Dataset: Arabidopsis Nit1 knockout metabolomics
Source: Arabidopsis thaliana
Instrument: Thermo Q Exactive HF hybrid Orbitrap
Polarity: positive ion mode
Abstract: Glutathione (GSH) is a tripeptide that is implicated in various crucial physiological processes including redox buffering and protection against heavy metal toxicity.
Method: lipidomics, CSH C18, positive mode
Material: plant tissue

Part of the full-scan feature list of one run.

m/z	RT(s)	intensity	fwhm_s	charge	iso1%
192.1400	252	6.6e5	2	-	-
191.8840	252	4.7e6	2	-	-
749.5199	252	4.0e6	2	1	53
191.8896	252	3.0e6	3	-	-
731.5118	252	1.6e6	3	-	-
787.4769	252	1.6e6	3	-	-
146.8641	252	1.2e6	2	-	-
340.3580	252	1.1e6	2	-	-
146.8677	252	8.4e5	2	-	-
261.2217	252	6.1e5	2	-	-
337.2740	252	4.8e6	2	1	23
307.2272	252	4.0e6	2	1	29
808.5595	252	1.5e6	3	-	-
547.4725	253	3.0e6	2	1	41
736.5140	253	2.9e6	2	-	-
366.3735	253	1.7e6	2	-	-
440.3818	254	1.3e6	2	-	-
781.9479	254	1.2e6	3	-	-
125.0000	254	8.2e5	3	-	-
184.0735	254	3.9e6	3	-	-
257.2113	254	3.1e6	3	-	-
439.3787	254	2.6e6	3	-	-
786.6049	254	1.4e6	4	-	-
457.3898	254	6.1e5	2	-	-
780.1461	255	1.8e6	3	-	-
686.4771	255	3.3e6	3	1	40
961.5888	255	3.2e6	2	1	54
239.1534	255	1.8e6	3	-	-
239.1609	255	1.0e6	2	-	-
239.4046	255	8.8e5	2	-	-
159.0306	256	9.9e5	2	-	-
219.0478	256	7.9e5	2	-	-
571.5130	256	2.0e6	3	-	-
587.5053	256	8.5e5	2	-	-
451.3578	257	3.8e6	2	1	31
337.2742	257	3.3e6	3	-	-
925.5303	257	1.4e6	3	-	-
489.3574	257	1.1e6	3	-	-
261.2215	257	1.1e6	3	-	-
549.4879	257	9.9e5	2	-	-
695.4666	257	7.3e5	3	-	-
429.3732	257	4.5e6	2	1	27
153.3717	257	1.9e6	3	-	-
862.6409	257	1.8e6	2	1	34
153.6223	257	8.7e5	3	-	-
128.0621	257	5.2e5	2	-	-
333.2426	257	2.4e6	3	-	-
153.3678	257	2.4e6	3	-	-
214.0950	257	1.6e6	3	-	-
153.6187	257	1.1e6	3	-	-
517.3897	257	6.5e5	2	-	-
757.5250	258	3.4e6	3	1	47
819.5716	258	2.6e6	6	-	-
304.2092	258	1.9e6	3	-	-
503.3734	258	1.6e6	3	-	-
543.4056	258	5.7e5	4	-	-
353.2686	258	5.1e5	4	-	-
497.3110	258	1.2e6	3	-	-
630.5090	259	2.1e6	4	1	24
143.3728	259	1.6e6	3	-	-
465.2619	259	1.1e6	2	-	-
143.6202	259	1.0e6	2	-	-
143.6235	259	5.2e5	2	-	-
190.6286	259	2.3e6	3	-	-
143.3693	259	2.0e6	3	-	-
417.3155	259	1.8e6	2	-	-
190.6341	259	1.5e6	3	-	-
160.0758	259	7.7e5	3	-	-
186.3725	259	5.1e5	2	-	-
918.6152	260	1.6e6	3	1	53
190.8796	260	1.0e6	3	-	-
311.2589	260	9.6e5	2	-	-
190.8846	260	6.6e5	3	-	-
790.5619	260	4.0e6	3	1	49
767.4848	260	2.5e6	3	-	-
556.4578	261	1.3e6	3	1	56
857.5168	261	8.7e5	5	1	51
143.8732	261	9.1e5	3	-	-
800.5448	261	7.9e5	3	-	-
213.1364	261	7.4e5	3	-	-
579.2942	261	7.0e5	1	-	-
143.8767	261	6.7e5	2	-	-
601.4256	261	6.1e5	3	-	-
159.0305	261	6.0e5	13	-	-
569.4354	261	5.5e5	4	-	-
767.5485	261	2.3e6	6	-	-
447.3473	261	1.9e6	3	1	32
416.3892	261	1.2e6	2	-	-
201.6391	261	5.1e5	2	-	-
184.6235	262	3.9e6	2	-	-
184.6288	262	2.7e6	2	-	-
774.5650	262	2.3e6	2	1	38
597.4875	262	1.9e6	3	1	47
184.8743	262	1.6e6	3	-	-
184.8796	262	1.2e6	2	-	-
862.5711	262	8.2e5	4	1	47
445.3681	262	5.1e5	6	-	-
641.5147	262	4.7e6	3	1	43
752.5227	262	3.5e6	3	1	45
926.5361	262	7.8e5	7	1	35
219.0478	262	5.6e5	12	-	-
816.5169	263	3.5e6	3	1	59
236.0742	263	8.4e5	14	-	-
1010.6783	263	5.1e5	2	1	84
716.5683	263	4.9e6	3	1	40
760.4868	263	1.8e6	2	1	45
341.3055	263	1.5e6	3	1	21
944.6320	264	1.7e6	3	1	55
549.4883	264	1.1e6	4	1	31
702.5510	264	7.8e5	3	-	-
759.5030	264	7.4e5	4	-	-
854.6276	264	5.0e5	3	1	46
930.6165	264	2.1e6	2	1	54
935.5714	264	1.8e6	2	1	52
411.7861	264	1.7e6	3	2	51
300.1449	264	1.1e6	11	-	-
702.5068	264	1.1e6	3	1	36
949.5876	264	1.0e6	3	1	72
771.5023	264	9.0e5	3	1	44
601.4838	264	6.8e5	3	-	-
182.6314	264	5.6e5	3	-	-
785.5184	265	1.9e6	3	-	-
671.4658	265	1.7e6	6	1	47
906.6201	265	1.0e6	3	1	55
808.5921	265	6.7e5	2	-	-
905.5800	265	2.0e6	3	1	45
911.5718	265	1.5e6	3	1	48
601.5193	265	1.3e6	5	-	-
878.5758	265	1.1e6	5	1	48
728.5240	265	8.6e5	3	1	46
716.2304	265	7.8e5	2	-	-
861.5497	265	6.2e5	5	-	-
717.2311	265	5.8e5	2	1	67
205.0862	266	5.1e6	14	1	14
599.5040	266	2.2e6	6	-	-
236.1679	266	1.7e6	13	-	-
693.4476	266	1.3e6	5	1	42
698.4845	266	9.7e5	6	-	-
782.4977	266	6.9e5	4	1	44
451.3577	266	5.1e5	6	1	33
324.2173	266	2.8e6	10	1	20
214.1021	266	1.0e6	10	-	-
788.5459	266	6.2e5	3	1	57
700.4925	267	4.4e6	4	1	41
770.5797	267	2.0e6	3	1	49
301.1410	267	8.2e5	6	1	21
563.4681	267	1.7e6	3	1	39
719.4635	267	1.6e6	5	1	52
928.5562	267	1.0e6	2	1	52
156.1133	267	7.5e5	11	-	-
436.3425	267	7.3e5	8	1	32
762.5542	268	3.5e6	3	1	45
160.0759	268	2.1e6	3	1	12
697.4816	268	2.1e6	7	-	-
923.6003	268	2.1e6	3	1	61
750.5302	268	1.5e6	3	1	40
561.4883	268	1.4e6	3	1	48
600.5071	268	1.0e6	6	-	-
242.1210	268	6.2e5	10	-	-
531.4086	268	3.1e6	3	1	34
350.2547	268	6.0e5	11	-	-
395.3314	269	9.8e5	3	1	37
214.0741	269	5.1e5	8	-	-
233.1124	269	5.1e5	8	-	-
872.6024	270	2.9e6	3	1	59
726.5076	270	2.7e6	4	1	48
630.5107	270	9.1e5	3	1	49
543.4931	270	5.3e5	5	-	-
585.4520	270	5.1e5	3	1	25
769.5014	270	4.5e6	4	1	45
424.7941	270	2.1e6	3	2	53
906.6173	270	1.8e6	3	1	61
970.6480	270	1.2e6	3	1	59
881.5234	270	1.1e6	2	1	67
191.1326	270	6.2e5	3	-	-
143.8733	270	5.5e5	3	-	-
397.3472	271	3.7e6	3	1	33
786.5043	271	1.9e6	4	1	59
392.2881	271	1.8e6	14	-	-
163.1330	271	1.8e6	16	-	-
444.4206	271	1.6e6	3	1	34
214.0778	271	1.3e6	14	-	-
409.3835	271	1.1e6	2	1	40
217.0889	271	9.1e5	13	-	-
806.5779	271	8.3e5	2	1	36
447.3476	271	5.0e5	3	1	16
627.4408	271	4.9e5	2	-	-
784.5566	272	4.8e6	3	1	51
861.5509	272	2.4e6	3	1	45
812.5816	272	2.1e6	4	1	44
429.3733	272	1.4e6	3	1	35
909.5006	272	1.1e6	3	1	82
445.3684	272	1.1e6	3	1	22
734.5810	272	9.6e5	3	1	51
366.2644	272	9.2e5	11	-	-
406.7941	272	8.5e5	3	2	45
417.3370	272	8.4e5	3	1	36
200.0741	272	7.2e5	11	-	-
281.1654	272	5.7e5	10	-	-
883.5308	272	4.9e5	4	-	-
